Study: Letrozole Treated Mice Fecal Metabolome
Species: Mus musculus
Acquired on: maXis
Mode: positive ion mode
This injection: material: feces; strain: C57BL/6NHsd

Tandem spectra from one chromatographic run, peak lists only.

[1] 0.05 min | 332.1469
strong (>30%): 105.0287 149.0560
medium (5-30%): 106.0332 150.0583
weak (<5%): 194.9501 215.0181

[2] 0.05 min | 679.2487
strong (>30%): 337.1019 365.1335
medium (5-30%): 338.1060 366.1374

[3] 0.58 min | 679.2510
strong (>30%): 337.1003 365.1345
medium (5-30%): 338.1045 366.1386
weak (<5%): 367.1347

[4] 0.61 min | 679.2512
strong (>30%): 337.1020 365.1344
medium (5-30%): 338.1028 366.1377
weak (<5%): 163.0755 243.0970 367.1406 368.1489

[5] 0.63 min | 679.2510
strong (>30%): 337.1025 365.1342
medium (5-30%): 338.1076 366.1357
weak (<5%): 243.1026 339.0981 366.3452 367.1459

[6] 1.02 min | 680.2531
strong (>30%): 337.1028 365.1335
medium (5-30%): 338.1041 366.1381
weak (<5%): 163.0705 164.0835 243.1005 334.0998 337.1859 339.1051 365.2544 366.0731 367.1388 533.0183 605.1608 621.3050

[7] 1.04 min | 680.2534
strong (>30%): 337.1029 365.1340
medium (5-30%): 338.1057 366.1393
weak (<5%): 243.0963 287.0505 339.1170 367.1404

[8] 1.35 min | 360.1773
strong (>30%): 105.0285 163.0736
medium (5-30%): 106.0327 325.2537
weak (<5%): 105.1293 117.0664 135.0417 164.0827 165.0816 192.8729 210.8801 224.1346 258.0822 293.1897 322.8540 331.2082 333.2140 333.2503

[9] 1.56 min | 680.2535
strong (>30%): 337.1024 365.1333
medium (5-30%): 338.1077 366.1364
weak (<5%): 243.1013 366.3244 367.1407 379.0815 469.0446 534.9316

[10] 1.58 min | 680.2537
strong (>30%): 337.1035 365.1337
medium (5-30%): 338.1049 366.1352
weak (<5%): 178.2310 188.0876 283.1040 339.0781 347.0930 367.1373 370.7955 381.0488 399.0581 431.8635 504.1151 506.1334 614.2079 637.4236

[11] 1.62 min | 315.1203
strong (>30%): 105.0291 149.0559
medium (5-30%): 106.0335 150.0602
weak (<5%): 97.0965 103.0511 105.0657 106.0554 110.1038 112.9893 121.0925 128.0080 134.0153 147.0040 149.8179 185.0786 205.0028 280.1695

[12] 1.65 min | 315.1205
strong (>30%): 105.0284 149.0561
medium (5-30%): 106.0310
weak (<5%): 77.0348 78.0390 104.9981 111.0402 116.0643 116.9584 150.0278 150.0589 166.8846 201.0934 207.1713 208.9601 218.9217 246.0679 275.1530

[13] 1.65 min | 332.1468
strong (>30%): 105.0292 149.0563
medium (5-30%): 150.0596
weak (<5%): 78.0369 106.0317 124.0655 142.1080 149.0146 151.0597 184.0058 210.9099 223.0982 228.0047 245.1379 247.1487 279.2299 312.1883 313.2195

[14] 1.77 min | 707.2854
strong (>30%): 365.1333
medium (5-30%): 337.1052 365.4361 366.1455 367.1407 390.8329 408.0528 429.9802 446.8812 448.0639 527.0508 531.9102 533.1138 534.1786 606.1284 611.2480

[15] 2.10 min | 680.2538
strong (>30%): 337.1008 365.1340
medium (5-30%): 338.1058 366.1339 367.1342
weak (<5%): 243.0995 296.7344 302.9317 337.3536 339.1104 351.0841 355.0469 365.2935 368.1510 451.0461 478.7769 499.1602 581.9233

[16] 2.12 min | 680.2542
strong (>30%): 337.1010 365.1333
medium (5-30%): 338.1065 366.1355
weak (<5%): 105.0288 152.0717 196.0605 243.0911 244.0985 308.9885 336.9709 339.1056 367.1413 469.1037 497.0146 512.8804 575.9915 585.7771

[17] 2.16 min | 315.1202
strong (>30%): 105.0286 149.0563
medium (5-30%): 106.0330 150.0595
weak (<5%): 104.9858 111.0696 115.1191 149.0003 172.0054 176.8804 197.0128 201.0569 204.8974 258.9156 264.9207 282.0233 296.1968 313.2349

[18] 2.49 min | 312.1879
strong (>30%): 105.0297 149.0556
medium (5-30%): 77.0353 81.0342 83.0465 110.0693 117.0515 120.0376 146.0536 152.1092 168.0075 177.0307 186.1301 219.0279 253.0764 261.1373 267.1986 295.2507

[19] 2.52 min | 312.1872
strong (>30%): 105.0299 149.0557
medium (5-30%): 89.0470 98.0906 103.0573 110.0911 130.0639 148.0809 152.1020 158.9211 161.0958 166.0239 177.0517 188.1043 220.0609 231.0378 254.0250 278.8975

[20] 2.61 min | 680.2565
strong (>30%): 337.1021 365.1340
medium (5-30%): 338.1055 366.1381
weak (<5%): 277.1374 365.3177 367.1350 368.1327 590.8641

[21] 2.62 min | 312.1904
strong (>30%): 149.0564
medium (5-30%): 105.0276 134.0977 146.0618 165.0612 264.0151
weak (<5%): 80.0440 96.0404 114.1023 133.0508 140.0660 146.0246 168.1335 180.0834 183.1466 194.0583 231.1075 273.1550

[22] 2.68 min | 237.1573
strong (>30%): 137.1029
medium (5-30%): 83.0463 95.0542 96.0630 116.0444 122.0830 132.0762 138.0888 138.1056 149.1016 173.0608 174.0857 179.1308 189.0969 199.9953 202.9927 218.9883 237.1574

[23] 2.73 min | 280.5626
strong (>30%): 83.0622 91.0482 117.0703 120.0363 122.0001 125.0672 140.1473 149.0542 162.0513 180.1047 183.1081 197.0103 215.1092 223.1329 225.1153 233.1258 272.1317 278.1830

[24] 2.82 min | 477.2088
strong (>30%): 134.0922 135.0952 197.1256
medium (5-30%): 84.0768 145.0680 156.0786 161.0671 162.0536 185.0241 198.1388 223.1070 229.1491 241.1176 242.1595 263.1364 266.0961 278.8469 395.1696

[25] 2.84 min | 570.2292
strong (>30%): 256.1121 337.1023
medium (5-30%): 208.0552 338.1075 365.1309 383.9681
weak (<5%): 116.0706 140.0986 152.0533 163.0530 178.0827 198.1037 240.1283 256.1613 257.1197 267.0894 319.0728 427.0852

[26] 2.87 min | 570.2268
strong (>30%): 337.1010 365.1353
medium (5-30%): 208.0582 256.1114 275.0592 282.0220 292.0852 315.1020 338.1082 366.1322 383.9597 453.0661
weak (<5%): 223.1521 336.0976 349.1348 387.1702 509.0097 532.3133

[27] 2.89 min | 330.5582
strong (>30%): 149.0558 162.0520
medium (5-30%): 105.0294 150.0577 163.0530 202.0126 208.0575 238.0393 246.0036 254.0294 256.0455 264.0143 282.0272 300.0365
weak (<5%): 220.0301 221.0287 257.0526 284.0267

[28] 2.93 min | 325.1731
strong (>30%): 207.1109
medium (5-30%): 82.0580 105.0281 107.0524 108.0371 108.0626 110.0637 124.0465 126.0497 134.0896 139.0829 147.0860 162.1054 189.0966 208.1181 225.1227 238.0404 264.0135

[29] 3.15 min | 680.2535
strong (>30%): 337.1017 365.1326
medium (5-30%): 338.1054 366.1367
weak (<5%): 159.0818 213.1196 243.0916 265.0937 339.1039 340.1340 355.1156 355.1619 367.1393 377.1451

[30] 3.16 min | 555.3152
strong (>30%): 365.1345 537.3108 555.3176
medium (5-30%): 100.0710 143.1214 155.1142 171.1507 206.0903 259.0900 304.1181 323.0977 366.1379 422.2163 422.6543 429.2709 439.2252 538.3025 539.3032

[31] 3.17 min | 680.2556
strong (>30%): 337.1025 365.1334
medium (5-30%): 338.1083 366.1356
weak (<5%): 307.1134 339.1041 367.1357

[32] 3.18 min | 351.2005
strong (>30%): 123.0518 162.0521
medium (5-30%): 81.0351 84.0724 95.0505 110.0548 154.0943 163.0575 180.0764 180.1031 197.0713 202.0161 205.0840 220.0259 225.0908 241.1622 244.0876 313.0495

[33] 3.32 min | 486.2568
strong (>30%): 206.1151
medium (5-30%): 107.0476 130.0833 164.0675 173.0742 186.1115 191.1478 213.1179 227.0914 253.1314 277.1826 284.1329 289.1499 298.1362 300.1649 339.1479 411.0469 442.2671

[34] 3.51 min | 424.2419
strong (>30%): 100.0718 118.0823
medium (5-30%): 86.0934 112.1072 119.0847 127.0364 128.0654 152.9936 180.9844 183.0785 183.0956 195.1133 212.1235 213.1172 231.1666 237.1647 285.0953 309.0803

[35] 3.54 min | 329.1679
strong (>30%): 105.0288 149.0548 152.0686
medium (5-30%): 84.9883 110.0547 124.0718 126.0565 140.0847 145.0597 153.0704 168.0438 170.0741 187.0832 189.1198 192.0996 223.1138 224.0757 286.1232

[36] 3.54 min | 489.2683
strong (>30%): 116.0667 199.1404
medium (5-30%): 88.0702 118.0803 120.0748 137.0719 171.1433 173.0714 181.0950 184.0990 188.0683 215.0773 227.1367 231.1332 295.0938 318.0940 363.0677 395.0276

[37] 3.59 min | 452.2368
strong (>30%): 100.0713 146.0771 259.1634
medium (5-30%): 116.0713 120.0763 123.0803 134.0582 147.0776 162.0643 195.1427 213.1569 239.1718 253.1663 260.1686 287.1608 343.2245 378.1230 395.1785

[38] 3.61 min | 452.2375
strong (>30%): 100.0710 146.0778
medium (5-30%): 86.0913 127.0523 128.0759 144.0842 147.0754 148.0778 149.0533 156.0611 159.0763 160.0452 172.0903 213.1616 239.1734 245.0457 259.1608 288.1235

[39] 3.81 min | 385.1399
strong (>30%): 180.0978
medium (5-30%): 106.0693 120.0770 124.0709 132.0013 145.1022 179.0416 195.0922 199.1361 200.0336 209.0336 223.0396 225.0789 230.0553 270.2043 328.1722 331.1889 383.1644

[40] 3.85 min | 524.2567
strong (>30%): 218.0997 219.0994
medium (5-30%): 110.0653 118.0777 125.0677 130.0559 142.0782 200.0847 204.0966 228.0571 228.0852 231.1700 331.1860 337.1077 337.2188 339.2072 407.0627 415.1871

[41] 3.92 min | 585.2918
strong (>30%): 166.0463
medium (5-30%): 116.0682 120.0776 122.0561 126.0507 138.0519 149.0566 167.0511 229.1537 251.1003 259.1381 269.1457 295.1620 323.1822 327.1488 337.0952 541.2695 585.2917

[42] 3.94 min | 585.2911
strong (>30%): 166.0469 295.1639 585.2922
medium (5-30%): 120.0766 122.0542 138.0516 167.0480 170.1158 213.1226 323.1595 337.1004 449.6617
weak (<5%): 233.1671 258.1313 262.1628 426.1962 432.2381 582.3682

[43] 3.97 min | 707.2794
strong (>30%): 365.1330 366.1407
medium (5-30%): 211.0651 213.1212 218.1042 221.1220 278.1053 295.1042 365.1943 369.2195 371.1384 377.1130 397.1702 407.1746 426.1997 504.7095 646.3134 704.3549

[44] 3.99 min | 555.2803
strong (>30%): 136.0359 337.1017
medium (5-30%): 137.0380 171.1136 196.0588 241.1331 249.1213 263.1355 265.1212 265.1537 266.1565 281.9860 285.1184 334.0606 433.2350 506.3090 511.2471 555.2828

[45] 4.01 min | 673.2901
strong (>30%): 163.0706 344.1711 673.2874
medium (5-30%): 105.0291 149.0556 173.1252 280.1328 323.0135 333.1729 338.1036 343.1582 345.1793 360.1762 383.1740 430.2277 469.2570 529.2854 548.2077

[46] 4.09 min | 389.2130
strong (>30%): 317.1898 327.1031 335.0746 353.0844 354.0915 369.0605 371.0955 387.0730
medium (5-30%): 249.0367 318.1971 325.0745 337.0746 343.0855 351.0530 355.0831 372.0975 373.0955 389.2081

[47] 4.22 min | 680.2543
strong (>30%): 337.1021 365.1334
medium (5-30%): 338.1079 366.1382
weak (<5%): 243.0925 304.1611 339.1078 365.1868 367.1458 368.1398 369.1808 677.3419

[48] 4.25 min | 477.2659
strong (>30%): 405.2402 477.2663
medium (5-30%): 79.0546 112.0175 117.0703 155.0857 176.0659 205.1097 210.1264 217.1333 231.1495 263.1356 265.0514 315.1114 343.2089 361.1824 362.1404 369.2537

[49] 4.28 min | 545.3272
strong (>30%): 176.1023 289.1869 337.1009
medium (5-30%): 116.0681 149.0566 156.0709 163.0617 177.1050 178.0801 178.1200 191.0714 229.1537 233.0711 250.0779 291.2007 317.1793 331.1567 428.7330

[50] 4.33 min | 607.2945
strong (>30%): 204.0835 317.1723 337.1047 345.1607
medium (5-30%): 120.0786 140.0674 158.0856 205.0884 216.0824 264.1393 281.1314 293.1370 295.1517 299.1532 346.1690 415.2235 493.0984 607.2956

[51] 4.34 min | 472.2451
strong (>30%): 180.0983
medium (5-30%): 124.0746 168.0654 181.1004 303.1673 347.1577
weak (<5%): 94.0618 147.1199 187.1070 205.1175 223.0733 232.1146 250.9837 311.1992 330.0513 345.1816 390.1686 455.2614

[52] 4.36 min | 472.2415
strong (>30%): 180.0986
medium (5-30%): 137.0735 149.0639 181.1039 221.0959 232.0900 247.0876 301.1310 317.1093 347.1619 357.1690 381.2410
weak (<5%): 135.0760 203.0666 238.0382 240.7937 348.1497 353.1999

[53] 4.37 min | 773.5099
strong (>30%): 463.1813 773.5129
medium (5-30%): 103.0853 156.0742 270.1814 291.0776 307.0867 331.1497 357.2172 397.2586 433.1738 434.1617 447.0413 456.2819 464.1805 485.2278 515.0876 656.3080

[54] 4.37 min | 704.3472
strong (>30%): 365.1354
medium (5-30%): 105.0299 143.1125 163.0716 261.1560 271.1385 327.1000 328.1418 343.1483 343.2133 366.1330 391.2083 396.2123 414.2238 419.1462 442.2223 570.6138 576.2197

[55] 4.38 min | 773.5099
strong (>30%): 463.1816 773.5109
medium (5-30%): 157.0967 237.1411 464.1806 525.2951
weak (<5%): 191.0779 325.2298 365.1357 386.2333 423.2708 433.1745 457.2770 486.2256 493.1136 553.3290 646.7620 755.4954

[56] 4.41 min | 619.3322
strong (>30%): 250.1077 363.1883
medium (5-30%): 177.0477 232.1705 251.1044 263.1245 268.0998 325.1491 356.1724 364.1938 365.1479 391.1834 462.2055 493.2581 535.7598 540.0089 541.3361 616.3273

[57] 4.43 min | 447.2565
strong (>30%): 375.2328 447.2572
medium (5-30%): 97.0962 117.0661 128.0666 140.1076 149.0860 170.0811 181.1270 195.1159 218.0856 219.0630 259.0972 263.1501 266.0824 276.1682 292.2371 376.2278

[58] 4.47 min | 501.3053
strong (>30%): 217.1671 245.1615 273.1563
medium (5-30%): 86.0922 98.0916 116.0663 132.0757 134.0920 218.1706 229.1481 246.1667 274.1589 499.3178
weak (<5%): 110.0524 230.0453 230.1456 381.0938 384.1438

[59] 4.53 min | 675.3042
strong (>30%): 163.0721 180.0975 337.1030 365.1345 383.1266
medium (5-30%): 149.0567 343.1606 366.1345 384.1269 470.2608
weak (<5%): 173.1172 327.1667 334.0947 335.1785 365.0944 385.1268 655.2310 672.3242

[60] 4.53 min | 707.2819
strong (>30%): 365.1330
medium (5-30%): 163.0713 164.0748 263.1414 337.0999 366.1374 605.2626
weak (<5%): 137.0466 188.0694 228.1497 277.1216 343.1424 365.2258 389.1554 393.1500 394.2020 478.1255 485.1555

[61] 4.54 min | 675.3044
strong (>30%): 337.1026 365.1337 383.1224
medium (5-30%): 149.0574 163.0717 180.0977 384.1272 470.2652
weak (<5%): 115.0830 120.0767 164.0738 181.1028 301.1559 305.1741 333.1622 339.1096 343.1467 366.1352

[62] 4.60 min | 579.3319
strong (>30%): 337.0984 579.3304
medium (5-30%): 116.0685 191.1029 207.1309 237.1572 246.0547 255.0939 263.1215 267.1530 283.1413 329.0919 335.2023 347.2070 365.1317 385.1100 507.3253 577.3378

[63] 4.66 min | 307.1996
strong (>30%): 122.0915
medium (5-30%): 107.0657 109.0835 123.0969 136.1069 164.1033 182.1118
weak (<5%): 103.0479 105.0622 105.1028 106.0716 121.0807 126.0847 145.0290 163.0484 219.0899 237.1192 247.1760

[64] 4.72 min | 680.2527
strong (>30%): 337.1024 365.1339
medium (5-30%): 338.1059 366.1370
weak (<5%): 180.0949 243.0979 293.1467 339.1091 367.1450

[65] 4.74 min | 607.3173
strong (>30%): 180.0990
medium (5-30%): 120.0783 181.1004 241.1252 265.1766 271.1984 293.1316 295.1467 303.1675 337.1024 343.0850 357.1796 358.1875 359.1946 365.1330 482.2716 483.2605 484.2813

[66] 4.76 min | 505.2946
strong (>30%): 433.2750 505.2986
medium (5-30%): 133.1030 162.1320 197.1315 199.0986 205.0875 211.1409 213.1644 285.0440 296.1565 318.0585 335.2320 335.4156 353.2509 361.1993 434.2792 465.1801

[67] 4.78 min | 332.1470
strong (>30%): 105.0297 149.0556
medium (5-30%): 150.0588
weak (<5%): 75.0383 98.9688 100.9851 105.0556 106.0338 126.0531 133.0972 145.0597 163.0691 180.0993 194.1536 213.0163 220.0688 228.0494 259.2047

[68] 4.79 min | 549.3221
strong (>30%): 477.3011 549.3221
medium (5-30%): 197.0523 212.1059 233.0768 238.0939 259.1555 265.1091 337.0966 338.0993 382.1535 397.3086 464.3134 478.3064 502.2721 530.2621 547.2822 547.3448

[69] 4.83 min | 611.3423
strong (>30%): 180.0979
medium (5-30%): 167.1004 181.1020 261.1073 261.1576 270.1141 289.0835 291.1241 295.1442 295.1820 299.1502 303.1711 355.2226 380.1123 396.6762 431.2555 453.1956 609.3086

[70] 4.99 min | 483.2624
strong (>30%): 411.2228 413.2520 429.2301 431.2630 447.2416 483.2624
medium (5-30%): 377.2337 393.2089 395.2391 412.2240 414.2557 430.2333 432.2671 448.2425 449.2737 465.2523 466.2560 467.2791

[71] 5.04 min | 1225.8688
strong (>30%): 817.5801 818.5841
medium (5-30%): 355.2606 373.2708 374.2747 391.2816 392.2848 409.2929 819.5853
weak (<5%): 356.2632 410.2965 799.5717 820.5924 1225.8716

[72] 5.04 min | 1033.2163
strong (>30%): 355.2610 373.2702 391.2814 431.2749 817.5806 818.5832 839.5652 840.5668
medium (5-30%): 356.2628 374.2755 392.2874 409.2940 426.3207 432.2774 624.4202 828.5682 829.0692 829.5709

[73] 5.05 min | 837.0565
strong (>30%): 431.2743
medium (5-30%): 355.2614 373.2716 374.2752 391.2831 426.3192 427.3220 432.2775 449.2858 632.4095 632.9133 633.4140 837.0599
weak (<5%): 356.2618 392.2870 409.2949 633.9144 641.4180

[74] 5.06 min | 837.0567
strong (>30%): 426.3186 431.2740
medium (5-30%): 355.2592 373.2724 391.2831 427.3226 432.2776 449.2837 632.4110 632.9119 837.0588
weak (<5%): 356.2670 374.2747 392.2904 429.2605 433.2794 633.4136 641.9183
